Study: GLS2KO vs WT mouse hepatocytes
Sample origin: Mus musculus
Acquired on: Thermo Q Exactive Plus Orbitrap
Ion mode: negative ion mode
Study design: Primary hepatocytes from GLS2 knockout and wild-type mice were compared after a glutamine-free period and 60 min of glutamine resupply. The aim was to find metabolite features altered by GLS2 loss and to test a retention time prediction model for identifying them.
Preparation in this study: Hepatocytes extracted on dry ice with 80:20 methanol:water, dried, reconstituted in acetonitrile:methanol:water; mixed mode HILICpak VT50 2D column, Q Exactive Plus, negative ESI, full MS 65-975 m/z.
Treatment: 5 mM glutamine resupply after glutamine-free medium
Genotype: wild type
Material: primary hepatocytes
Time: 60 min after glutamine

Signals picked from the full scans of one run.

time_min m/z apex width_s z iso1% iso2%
21.87 126.9518 6.4e4 18 - - -
21.87 127.6025 5.1e4 19 - - -
21.87 126.2138 5.0e4 7 - - -
21.87 225.0498 4.4e4 26 - - -
21.87 185.0572 4.3e4 31 - - -
21.90 83.0253 1.2e5 19 - - -
21.91 126.9511 4.3e4 3 - - -
21.91 126.9257 4.1e4 7 - - -
21.95 126.8849 4.9e4 11 - - -
21.96 126.8583 5.1e4 8 - - -
22.05 126.8847 5.0e4 5 - - -
22.07 126.9247 5.9e4 12 - - -
22.08 126.8852 9.0e4 9 - - -
22.08 69.0096 8.0e4 7 - - -
22.08 310.0529 6.5e4 40 - - -
22.08 207.9997 5.4e4 22 - - -
22.10 102.0563 2.5e5 26 1 4 -
22.10 250.8409 2.1e5 30 - - -
22.10 140.0121 2.0e5 31 - - -
22.10 242.0652 1.4e5 48 - - -
22.10 126.7601 1.3e5 8 - - -
22.10 292.7739 1.2e5 30 - - -
22.10 211.8832 9.3e4 39 - - -
22.10 99.0498 8.7e4 11 - - -
22.10 98.8486 7.3e4 12 - - -
22.10 72.9933 6.6e4 9 - - -
22.10 323.9724 5.7e4 40 - - -
22.10 264.8177 5.6e4 35 - - -
22.10 184.8641 4.9e4 39 - - -
22.10 262.8804 4.9e4 34 - - -
22.10 75.0752 4.5e4 11 - - -
22.11 89.0246 8.1e4 12 - - -
22.14 126.8591 4.4e4 7 - - -
22.18 224.9036 1.5e5 28 - - -
22.18 180.9735 6.9e4 42 - - -
22.18 72.9933 6.4e4 5 - - -
22.20 248.9610 1.1e5 35 1 7 -
22.20 126.8858 1.1e5 4 - - -
22.20 316.9489 6.9e4 28 - - -
22.20 126.8585 6.1e4 5 - - -
22.23 126.2139 4.3e4 16 - - -
22.26 254.9270 6.8e4 4 - - -
22.26 126.9521 5.5e4 4 - - -
22.28 119.0353 1.1e5 5 - - -
22.28 72.9933 1.1e5 19 - - -
22.28 232.9450 7.6e4 4 - - -
22.28 145.0509 5.4e4 93 - - -
22.28 294.0367 4.6e4 4 - - -
22.29 246.8644 1.4e5 4 - - -
22.29 370.9138 7.3e4 4 - - -
22.29 284.9166 7.2e4 5 - - -
22.29 127.6027 5.1e4 11 - - -
22.29 344.8421 4.9e4 4 - - -
22.30 328.5147 5.3e4 5 - - -
22.30 316.0218 5.1e4 4 - - -
22.30 327.3001 4.6e4 3 - - -
22.30 75.0753 4.6e4 8 - - -
22.30 74.9424 4.2e4 10 - - -
22.32 98.8492 7.2e4 8 - - -
22.35 91.0039 2.8e5 22 - - -
22.35 97.0674 2.5e5 10 - - -
22.35 99.0498 1.7e5 9 - - -
22.35 98.8484 1.5e5 10 - - -
22.35 126.7599 1.3e5 10 - - -
22.35 126.9517 6.2e4 19 - - -
22.35 101.0500 5.2e4 7 - - -
22.35 100.8423 4.6e4 8 - - -
22.36 195.2251 8.3e4 8 - - -
22.36 96.8728 8.3e4 8 - - -
22.39 630.8223 9.8e4 53 - - -
22.39 196.9265 5.9e4 47 - - -
22.40 390.9017 1.1e5 27 - - -
22.40 272.0546 1.0e5 80 - - -
22.40 97.9740 5.2e4 32 - - -
22.42 196.9512 2.5e5 32 - - -
22.42 96.8720 2.3e5 8 - - -
22.42 142.9754 1.1e5 34 - - -
22.45 608.8383 4.8e4 15 - - -
22.49 97.0674 2.7e5 3 - - -
22.49 178.9406 1.3e5 32 - - -
22.49 177.1769 6.3e4 5 - - -
22.49 126.8584 5.7e4 21 - - -
22.49 79.0309 5.2e4 5 - - -
22.49 195.9512 5.1e4 17 - - -
22.49 101.0499 5.0e4 5 - - -
22.49 96.9385 4.3e4 19 - - -
22.49 98.9557 4.2e4 14 - - -
22.53 404.0549 7.2e4 35 - - -
22.53 296.8956 5.9e4 48 - - -
22.53 428.8577 5.5e4 38 - - -
22.55 190.8852 1.4e5 55 - - -
22.55 510.8604 1.4e5 38 - - -
22.55 370.0323 8.7e4 54 - - -
22.55 80.9635 6.1e4 31 - - -
22.55 294.9284 4.8e4 23 - - -
22.56 126.2140 5.2e4 20 - - -
22.61 100.9533 1.7e5 64 - - -
22.61 126.8853 6.3e4 4 - - -
22.62 97.0672 2.9e5 3 - - -
22.62 99.0497 1.8e5 3 - - -
22.62 195.2249 9.1e4 3 - - -
22.62 177.1767 6.2e4 3 - - -
22.62 101.0497 5.9e4 3 - - -
22.62 79.0308 5.5e4 3 - - -
22.65 126.9249 8.6e4 6 - - -
22.66 96.9829 5.6e4 4 - - -
22.68 96.8722 2.8e5 11 - - -
22.68 98.8486 2.0e5 12 - - -
22.68 127.0523 1.5e5 3 - - -
22.68 194.6687 8.0e4 10 - - -
22.68 126.9250 7.5e4 9 - - -
22.68 100.8426 6.8e4 10 - - -
22.68 126.9519 6.3e4 13 - - -
22.68 176.6958 6.2e4 9 - - -
22.71 97.0673 2.8e5 6 - - -
22.71 99.0497 1.9e5 7 - - -
22.71 195.2248 8.9e4 6 - - -
22.71 126.8854 8.6e4 6 - - -
22.71 101.0498 6.2e4 6 - - -
22.71 177.1765 6.1e4 6 - - -
22.71 79.0309 5.6e4 6 - - -
22.71 97.0011 4.1e4 18 - - -
22.72 91.0039 2.9e5 17 - - -
22.73 315.9642 1.9e5 56 - - -
22.73 85.0046 1.3e5 10 - - -
22.73 97.0680 1.3e5 4 - - -
22.73 99.0505 7.8e4 10 - - -
22.73 126.8590 5.8e4 6 - - -
22.73 96.9832 5.6e4 15 - - -
22.73 126.2143 4.3e4 9 - - -
22.75 198.9184 2.5e5 43 - - -
22.75 126.8855 8.4e4 5 - - -
22.75 126.9257 7.8e4 6 - - -
22.75 127.6021 5.8e4 5 - - -
22.75 96.9567 5.6e4 14 - - -
22.75 96.9836 4.9e4 6 - - -
22.76 327.9828 9.5e4 48 1 7 33
22.78 126.9252 6.0e4 8 - - -
22.78 330.8803 5.6e4 40 - - -
22.78 98.9558 4.2e4 14 - - -
22.81 126.8583 4.9e4 8 - - -
22.82 116.9348 8.8e4 55 - - -
22.91 126.7599 1.6e5 4 - - -
22.92 532.8422 1.7e5 64 - - -
22.92 69.0096 9.1e4 91 - - -
22.93 85.0046 1.5e5 47 - - -
22.93 101.0246 1.1e5 60 - - -
22.93 126.0312 7.0e4 428 - - -
22.93 288.0079 6.8e4 38 - - -
22.93 652.8039 5.7e4 64 - - -
22.93 102.9505 5.4e4 55 - - -
22.93 74.9424 4.4e4 14 - - -
22.93 366.9616 4.3e4 30 - - -
22.98 98.9740 1.6e5 19 - - -
22.98 300.9546 5.1e4 53 - - -
23.04 215.8382 2.1e5 57 - - -
23.04 126.7600 1.3e5 6 - - -
23.04 273.9921 1.3e5 30 - - -
23.04 286.0108 9.2e4 51 1 3 -
23.04 98.8493 7.1e4 10 - - -
23.04 96.8728 6.4e4 8 - - -
23.04 126.9520 5.1e4 11 - - -
23.05 486.9203 4.3e4 31 - - -
23.07 271.9951 2.3e5 30 - - -
23.07 217.8364 8.6e4 56 - - -
23.08 91.0039 2.7e5 11 - - -
23.08 114.9365 2.1e5 56 - - -
23.08 101.0246 1.5e5 23 - - -
23.08 72.9933 1.5e5 11 - - -
23.13 72.9933 1.0e5 23 - - -
23.14 126.8845 4.8e4 5 - - -
23.17 434.8657 1.8e5 77 - - -
23.17 121.0298 1.7e5 5 - - -
23.17 316.0218 8.8e4 19 - - -
23.17 388.9435 6.9e4 28 - - -
23.18 198.9184 2.7e5 36 - - -
23.18 130.0875 2.1e5 5 - - -
23.18 202.0726 1.9e5 5 1 6 -
23.18 126.9249 1.0e5 6 - - -
23.18 101.0610 8.6e4 4 - - -
23.18 122.9762 7.5e4 11 - - -
23.18 554.8258 7.0e4 53 - - -
23.18 171.0667 6.3e4 4 - - -
23.18 187.0980 6.1e4 5 - - -
23.18 318.0190 5.8e4 18 - - -
23.18 172.0102 5.0e4 43 - - -
23.18 173.0823 4.6e4 5 - - -
23.18 159.0666 4.6e4 5 - - -
23.18 201.0886 4.5e4 5 - - -
23.20 126.8585 6.2e4 20 - - -
23.20 290.9661 5.3e4 18 - - -
23.22 91.0039 2.2e5 10 1 2 -
23.22 298.9196 1.0e5 11 - - -
23.22 99.0090 6.0e4 12 - - -
23.23 127.0523 1.4e5 6 - - -
23.23 97.0677 6.8e4 5 - - -
23.23 98.8492 5.4e4 6 - - -
23.23 232.9029 4.6e4 68 - - -
23.24 126.8850 1.1e5 12 - - -
23.24 369.9548 8.3e4 13 - - -
